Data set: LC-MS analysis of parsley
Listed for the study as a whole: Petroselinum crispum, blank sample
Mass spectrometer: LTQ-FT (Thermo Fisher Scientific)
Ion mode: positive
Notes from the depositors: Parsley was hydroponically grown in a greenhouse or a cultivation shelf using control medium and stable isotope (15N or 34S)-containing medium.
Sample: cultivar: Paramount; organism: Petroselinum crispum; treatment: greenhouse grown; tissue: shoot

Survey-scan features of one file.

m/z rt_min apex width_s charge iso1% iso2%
649.9850 24.68 2.8e4 10 - - -
384.2223 24.71 4.9e4 14 1 13 -
526.1888 24.71 3.1e4 12 - - -
581.5797 24.81 3.5e4 28 - - -
649.9983 24.81 3.1e4 28 - - -
382.2067 24.85 6.3e4 16 1 17 -
444.2433 24.88 2.9e4 22 1 29 -
183.0856 25.01 2.7e4 30 - - -
182.0804 25.05 2.9e4 8 - - -
182.0806 25.08 6.5e4 8 - - -
351.1047 25.08 5.8e4 18 1 13 -
182.0806 25.15 1.0e5 20 1 9 -
494.2225 25.18 3.4e4 16 1 28 -
526.1938 25.18 3.0e4 12 - - -
182.0810 25.22 1.3e5 10 1 8 -
351.1048 25.22 6.7e4 53 1 15 10
572.1966 25.22 3.7e4 20 1 27 -
524.1967 25.22 3.0e4 14 - - -
546.2537 25.22 2.9e4 18 - - -
256.1389 25.25 5.0e4 12 - - -
358.2067 25.39 5.9e4 33 1 15 -
183.0862 25.39 2.6e4 24 - - -
581.6095 25.55 2.7e4 16 - - -
444.2432 25.59 7.6e4 22 1 17 -
581.5875 25.62 3.1e4 12 - - -
526.1992 25.62 2.8e4 10 - - -
481.1051 25.83 5.0e4 60 1 18 11
666.2442 25.96 5.1e4 12 1 21 -
330.1755 25.96 2.9e4 47 1 17 -
649.2172 26.00 5.1e4 10 1 28 -
270.1544 26.07 3.6e4 14 1 9 -
358.2067 26.10 6.0e4 37 1 17 -
358.1701 26.10 2.8e4 8 - - -
358.1704 26.20 8.7e4 17 1 11 -
680.2232 26.24 6.7e4 13 1 24 -
663.1970 26.24 4.3e4 10 1 21 -
394.1704 26.38 4.7e4 21 1 18 -
183.0860 26.38 2.8e4 110 - - -
183.0856 26.41 2.7e4 64 - - -
383.1445 26.65 3.3e4 12 1 21 -
422.1111 26.72 3.4e4 10 1 24 -
351.1048 26.76 1.2e5 15 1 8 7
330.1755 26.76 1.1e5 12 - - -
358.2067 26.76 7.7e4 12 1 17 -
313.1490 26.76 3.6e4 12 1 10 -
335.1308 26.76 3.4e4 10 1 11 -
268.1389 26.93 2.7e4 64 1 12 -
408.1493 27.00 2.7e4 10 - - -
481.1052 27.07 7.1e4 13 1 18 7
282.1545 27.07 5.4e4 25 - - -
183.0861 27.21 2.9e4 64 - - -
314.1443 27.25 6.5e4 54 1 14 -
394.1705 27.32 7.4e4 14 1 18 -
382.2068 27.35 1.2e5 57 1 17 -
282.1546 27.66 3.2e4 37 - - -
350.0901 27.90 1.3e5 20 1 15 5
239.0583 27.90 7.4e4 18 1 9 -
414.1966 27.93 7.1e4 18 1 15 -
463.1668 27.99 3.5e4 26 - - -
328.1962 28.10 1.2e5 51 - - -
321.0944 28.13 1.1e5 18 1 11 7
603.2253 28.13 5.5e4 12 1 22 -
582.2961 28.13 3.8e4 10 1 21 -
448.2173 28.13 3.5e4 34 1 25 -
427.1262 28.26 6.9e4 14 1 16 -
183.0861 28.26 3.0e4 31 - - -
445.1367 28.30 3.7e4 14 1 17 -
239.0583 28.33 4.1e4 14 - - -
282.1546 28.33 3.9e4 18 - - -
267.1436 28.37 3.7e4 17 - - -
284.1702 28.40 3.0e4 17 - - -
330.9982 28.57 2.8e4 28 - - -
501.1630 28.61 2.6e4 10 - - -
363.1645 28.64 5.7e4 14 1 18 -
380.1911 28.64 3.3e4 14 1 17 -
394.1705 28.71 3.0e4 14 1 16 -
382.2068 28.78 1.2e5 20 1 16 -
614.2435 28.87 3.0e4 14 1 27 -
432.2071 28.94 6.6e4 14 1 13 -
379.1570 28.94 6.0e4 14 1 14 -
357.1752 28.94 4.2e4 12 1 16 -
183.0860 29.01 2.8e4 35 - - -
354.2118 29.08 3.4e4 12 1 18 -
512.2332 29.08 3.3e4 12 1 28 -
409.1103 29.18 3.6e4 10 - - -
372.1860 29.21 8.9e4 14 1 12 -
399.1857 29.25 4.3e4 33 1 16 -
330.9983 29.25 2.7e4 31 - - -
457.1910 29.28 4.0e4 16 1 18 -
458.1863 29.32 2.6e4 17 - - -
183.0859 29.35 2.8e4 47 - - -
320.1337 29.39 4.2e4 17 1 15 -
364.1961 29.45 3.2e4 17 1 17 -
166.0856 29.45 2.9e4 10 - - -
601.2098 29.49 5.3e4 12 1 27 -
512.2483 29.49 2.8e4 12 1 31 -
580.2803 29.52 3.6e4 14 1 27 -
457.1910 29.52 3.2e4 47 - - -
334.1492 29.59 4.5e4 12 1 14 -
428.1756 29.59 2.7e4 19 1 26 -
